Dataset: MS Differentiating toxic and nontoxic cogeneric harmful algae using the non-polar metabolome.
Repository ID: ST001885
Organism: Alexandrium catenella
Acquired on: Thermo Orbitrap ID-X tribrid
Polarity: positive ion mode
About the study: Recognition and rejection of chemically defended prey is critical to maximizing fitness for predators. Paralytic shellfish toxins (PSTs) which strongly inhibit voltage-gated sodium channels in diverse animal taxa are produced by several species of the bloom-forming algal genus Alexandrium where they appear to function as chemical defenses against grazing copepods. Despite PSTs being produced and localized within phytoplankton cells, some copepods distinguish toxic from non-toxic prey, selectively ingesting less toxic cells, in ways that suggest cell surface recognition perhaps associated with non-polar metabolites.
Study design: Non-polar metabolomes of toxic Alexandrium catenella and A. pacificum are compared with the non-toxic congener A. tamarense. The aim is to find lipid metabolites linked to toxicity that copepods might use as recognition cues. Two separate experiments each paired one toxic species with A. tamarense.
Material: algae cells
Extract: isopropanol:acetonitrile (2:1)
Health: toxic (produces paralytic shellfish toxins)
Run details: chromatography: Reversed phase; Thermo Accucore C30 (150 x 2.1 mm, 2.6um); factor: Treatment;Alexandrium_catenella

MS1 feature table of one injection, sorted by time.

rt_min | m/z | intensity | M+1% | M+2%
4.76 | 1057.001 | 4.4e5 | - | -
4.77 | 475.460 | 2.7e6 | 29 | -
4.77 | 526.567 | 1.3e6 | 34 | 9
4.77 | 927.930 | 7.7e5 | 69 | 18
4.78 | 498.536 | 4.0e6 | 31 | 6
4.78 | 993.053 | 1.9e6 | 53 | 18
4.78 | 1007.069 | 7.3e5 | 71 | 36
4.78 | 880.666 | 7.2e5 | 64 | 21
4.78 | 568.614 | 4.5e5 | 38 | -
4.79 | 497.515 | 1.4e6 | 26 | -
4.79 | 687.496 | 1.1e6 | 59 | -
4.79 | 611.465 | 9.4e5 | 36 | -
4.79 | 710.572 | 6.1e5 | 65 | 19
4.79 | 1063.935 | 3.7e5 | 85 | -
4.80 | 682.541 | 4.4e6 | 47 | 10
4.80 | 606.509 | 2.5e6 | 38 | -
4.80 | 806.591 | 6.2e5 | 52 | -
4.80 | 814.604 | 4.7e5 | 61 | -
4.81 | 1203.029 | 8.5e5 | 96 | 33
4.81 | 936.662 | 4.5e5 | 61 | -
4.81 | 837.553 | 3.8e5 | 34 | -
4.81 | 566.598 | 9.7e5 | 43 | -
4.81 | 1583.144 | 6.6e5 | 113 | 49
4.81 | 1138.910 | 6.5e5 | - | -
4.81 | 1137.906 | 5.6e5 | - | -
4.81 | 616.551 | 4.1e5 | 54 | -
4.81 | 581.617 | 3.7e5 | - | -
4.82 | 637.480 | 4.7e5 | - | -
4.82 | 1273.911 | 3.7e5 | 110 | -
4.83 | 1325.901 | 5.9e5 | 92 | 45
4.83 | 1778.371 | 3.9e5 | 124 | 58
4.84 | 1294.972 | 8.6e5 | 90 | 37
4.84 | 173.448 | 6.6e5 | - | -
4.85 | 479.494 | 4.1e6 | 35 | -
4.85 | 1141.940 | 2.4e6 | 74 | 38
4.85 | 1398.989 | 2.2e6 | 96 | 54
4.85 | 706.496 | 7.9e5 | - | -
4.85 | 1385.977 | 6.2e5 | 47 | -
4.85 | 607.389 | 4.5e5 | - | -
4.86 | 1369.938 | 1.3e6 | - | -
4.86 | 792.606 | 9.9e5 | 48 | 19
4.86 | 723.531 | 5.6e5 | - | -
4.86 | 1070.757 | 4.7e5 | - | -
4.86 | 722.510 | 4.4e5 | - | -
4.86 | 906.682 | 3.8e5 | - | -
4.87 | 1299.927 | 1.4e6 | 69 | 37
4.88 | 738.550 | 6.9e5 | - | -
4.88 | 808.630 | 5.9e5 | 34 | -
4.88 | 1418.021 | 5.0e5 | - | -
4.88 | 694.496 | 3.9e5 | - | -
4.89 | 707.491 | 3.3e6 | - | -
4.89 | 722.527 | 1.2e6 | - | -
4.89 | 721.507 | 8.4e5 | - | -
4.89 | 607.541 | 5.3e5 | - | -
4.89 | 701.410 | 3.9e5 | 57 | -
4.90 | 965.670 | 5.5e5 | - | -
4.92 | 758.572 | 4.2e5 | - | -
4.93 | 1162.870 | 8.7e5 | 80 | -
4.93 | 964.666 | 8.0e5 | - | -
4.95 | 870.682 | 1.9e6 | 52 | 15
4.95 | 1068.786 | 5.3e5 | 65 | 27
4.96 | 587.465 | 5.9e5 | 34 | -
4.96 | 984.692 | 5.1e5 | 73 | 27
4.96 | 567.602 | 5.1e5 | - | -
4.97 | 786.609 | 1.8e6 | 49 | 12
4.97 | 1054.771 | 6.4e5 | 67 | 27
4.97 | 1012.724 | 4.4e5 | 57 | 22
4.97 | 791.565 | 4.2e5 | 48 | -
4.98 | 582.509 | 8.6e5 | 38 | 7
4.98 | 479.392 | 5.1e5 | 19 | -
5.00 | 479.494 | 2.4e6 | 31 | 8
5.00 | 566.598 | 2.1e6 | 43 | 7
5.00 | 580.614 | 1.4e6 | 36 | 8
5.01 | 682.541 | 7.6e5 | 47 | 11
5.02 | 413.266 | 8.0e5 | 27 | -
5.03 | 656.525 | 4.5e5 | - | -
5.04 | 969.621 | 4.1e5 | 64 | -
5.05 | 976.702 | 3.7e5 | 70 | -
5.06 | 802.604 | 1.2e6 | 46 | 15
5.06 | 800.604 | 8.8e5 | 59 | -
5.06 | 772.572 | 5.5e5 | 57 | -
5.06 | 814.619 | 5.3e5 | 56 | -
5.08 | 478.389 | 1.6e6 | - | -
5.08 | 492.405 | 8.2e5 | - | -
5.08 | 660.556 | 5.1e5 | 50 | -
5.09 | 632.525 | 3.1e6 | 43 | 10
5.09 | 436.342 | 1.6e6 | - | -
5.09 | 637.480 | 1.3e6 | 46 | 10
5.10 | 696.650 | 4.3e5 | 54 | 18
5.11 | 828.620 | 6.7e5 | 54 | 16
5.11 | 416.373 | 5.6e5 | 29 | -
5.13 | 437.345 | 5.0e5 | - | -
5.14 | 663.496 | 8.7e5 | 49 | 9
5.15 | 658.541 | 2.8e6 | 43 | 11
5.15 | 620.682 | 1.2e6 | 46 | 11
5.16 | 572.525 | 5.5e5 | 35 | -
5.16 | 686.572 | 3.9e5 | - | -
5.17 | 708.512 | 8.6e5 | 51 | 12
5.18 | 663.454 | 6.6e5 | 49 | 11
5.19 | 1139.810 | 8.9e5 | 79 | 33
